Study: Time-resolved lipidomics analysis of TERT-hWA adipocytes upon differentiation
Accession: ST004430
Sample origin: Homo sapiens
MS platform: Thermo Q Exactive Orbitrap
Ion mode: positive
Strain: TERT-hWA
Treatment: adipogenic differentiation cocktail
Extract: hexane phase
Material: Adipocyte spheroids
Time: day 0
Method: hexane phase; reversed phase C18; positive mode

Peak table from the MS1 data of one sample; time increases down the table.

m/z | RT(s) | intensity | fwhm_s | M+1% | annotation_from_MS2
634.4476 | 403 | 7.2e5 | 13 | 42 |
381.2793 | 403 | 3.7e5 | 11 | - |
589.3898 | 403 | 2.8e5 | 11 | - |
606.4166 | 403 | 2.5e5 | 11 | 49 |
312.3264 | 408 | 9.3e5 | 13 | 23 |
338.3420 | 416 | 3.5e6 | 11 | 22 | C22H43NO [M+H]+
478.3900 | 416 | 1.6e6 | 35 | 32 |
455.3139 | 416 | 1.6e6 | 27 | 30 |
433.3320 | 416 | 1.5e6 | 32 | 31 |
360.3240 | 416 | 3.9e5 | 13 | 21 |
618.4528 | 419 | 5.2e5 | 13 | 45 |
471.2880 | 419 | 3.0e5 | 32 | 32 |
573.3949 | 421 | 6.1e5 | 11 | 45 |
914.4326 | 424 | 4.6e5 | 11 | 62 |
891.3564 | 424 | 3.3e5 | 11 | - |
886.4012 | 424 | 3.1e5 | 11 | 60 |
552.1977 | 427 | 9.9e5 | 29 | 44 |
776.2334 | 429 | 3.8e5 | 13 | 77 |
612.1645 | 429 | 2.5e5 | 19 | 56 |
647.4232 | 434 | 6.4e5 | 11 | 49 |
710.4917 | 434 | 4.4e5 | 11 | 54 |
367.2272 | 437 | 3.1e5 | 11 | 22 | C24H31O3+
358.2509 | 437 | 2.2e5 | 488 | - |
432.3266 | 440 | 2.2e5 | 11 | - |
859.6067 | 445 | 3.1e5 | 27 | 58 |
447.3475 | 448 | 1.8e7 | 37 | 31 |
492.4054 | 448 | 1.4e7 | 40 | 33 | C30H54NO4+
469.3296 | 448 | 1.4e7 | 37 | 30 |
915.6695 | 448 | 1.4e6 | 21 | 64 |
534.3953 | 448 | 4.8e5 | 11 | 36 |
300.8957 | 448 | 2.2e5 | 819 | - |
485.3036 | 450 | 2.8e6 | 40 | 32 |
372.1364 | 450 | 2.2e5 | 573 | - |
616.4369 | 453 | 1.2e6 | 13 | 51 |
515.3165 | 453 | 5.6e5 | 13 | 38 |
593.3610 | 453 | 4.4e5 | 11 | 39 |
1039.7000 | 453 | 2.3e5 | 8 | - |
420.2902 | 453 | 2.1e5 | 11 | - |
571.3790 | 456 | 6.2e5 | 13 | 39 |
525.3008 | 456 | 5.0e5 | 13 | 51 |
421.3104 | 458 | 2.5e5 | 11 | - |
470.4212 | 464 | 5.3e5 | 40 | 32 |
548.4682 | 466 | 5.1e5 | 40 | - |
520.4369 | 466 | 3.3e5 | 43 | - |
510.3563 | 466 | 3.1e5 | 40 | - |
534.4525 | 466 | 3.0e5 | 43 | 39 |
929.6851 | 469 | 2.2e5 | 16 | 67 |
425.3633 | 472 | 6.6e5 | 40 | 28 | DINCH, C26H48O4 [M+H]+
426.3136 | 472 | 2.4e5 | 11 | - |
461.3633 | 475 | 2.2e6 | 35 | 30 |
483.3454 | 475 | 2.0e6 | 32 | 33 |
506.4213 | 475 | 1.7e6 | 32 | 36 | C31H56NO4+
499.3192 | 477 | 4.7e5 | 29 | 30 |
432.3006 | 483 | 3.9e5 | 13 | 31 |
513.3009 | 485 | 3.5e5 | 11 | 36 |
850.2525 | 491 | 3.0e5 | 13 | 69 |
521.3823 | 491 | 2.5e5 | 24 | 30 | C29H54O6 [M+Na]+
516.4269 | 493 | 3.1e5 | 21 | 35 | C29H54O6 [M+NH4]+
694.4607 | 493 | 2.8e5 | 13 | 50 |
490.3933 | 498 | 2.0e5 | 19 | 28 |
626.2166 | 501 | 1.3e6 | 19 | 58 |
467.3175 | 501 | 2.3e5 | 19 | 26 |
513.3012 | 509 | 2.3e5 | 13 | 36 |
553.3909 | 512 | 6.8e5 | 13 | 37 |
531.4089 | 512 | 4.6e5 | 13 | 37 |
547.3794 | 512 | 4.4e5 | 11 | 41 |
592.4375 | 512 | 2.7e5 | 11 | 42 |
576.4667 | 512 | 2.3e5 | 13 | - |
569.3629 | 512 | 2.0e5 | 11 | - |
722.5286 | 523 | 4.7e5 | 11 | 43 |
677.4706 | 525 | 3.8e5 | 11 | 44 |
608.4687 | 528 | 2.1e5 | 11 | 41 |
1194.8205 | 531 | 2.5e5 | 11 | 99 |
754.5055 | 547 | 2.3e5 | 11 | - |
924.2718 | 553 | 2.1e5 | 11 | 86 |
652.4502 | 555 | 2.4e5 | 14 | 45 |
569.4003 | 561 | 4.6e5 | 11 | 36 |
586.4234 | 561 | 4.6e5 | 11 | 38 |
614.4576 | 561 | 3.3e5 | 13 | 47 |
571.3791 | 569 | 4.2e6 | 11 | 43 |
616.4370 | 569 | 3.7e6 | 11 | 43 |
588.4059 | 569 | 1.1e6 | 11 | 43 |
593.3611 | 569 | 8.1e5 | 13 | 41 |
609.3351 | 569 | 7.6e5 | 11 | 43 |
738.5232 | 569 | 3.1e5 | 11 | 50 |
647.4233 | 569 | 2.8e5 | 11 | 43 |
544.4583 | 569 | 2.2e5 | 19 | 43 | C31H58O6 [M+NH4]+
547.4005 | 571 | 3.4e6 | 13 | 37 |
569.3822 | 571 | 2.3e6 | 13 | 35 |
592.4583 | 571 | 1.2e6 | 13 | 40 |
585.3563 | 571 | 5.5e5 | 13 | 40 |
700.2354 | 574 | 6.9e5 | 16 | 58 |
536.1666 | 579 | 1.7e6 | 19 | 47 |
255.0591 | 593 | 2.3e5 | 297 | - |
514.3085 | 612 | 1.8e6 | 13 | 37 |
1070.6522 | 612 | 5.8e5 | 11 | 79 |
1047.5763 | 612 | 4.4e5 | 11 | 80 |
1042.6209 | 612 | 3.7e5 | 11 | 72 |
513.3010 | 612 | 3.7e5 | 11 | - |
1063.5503 | 612 | 3.5e5 | 11 | 71 |
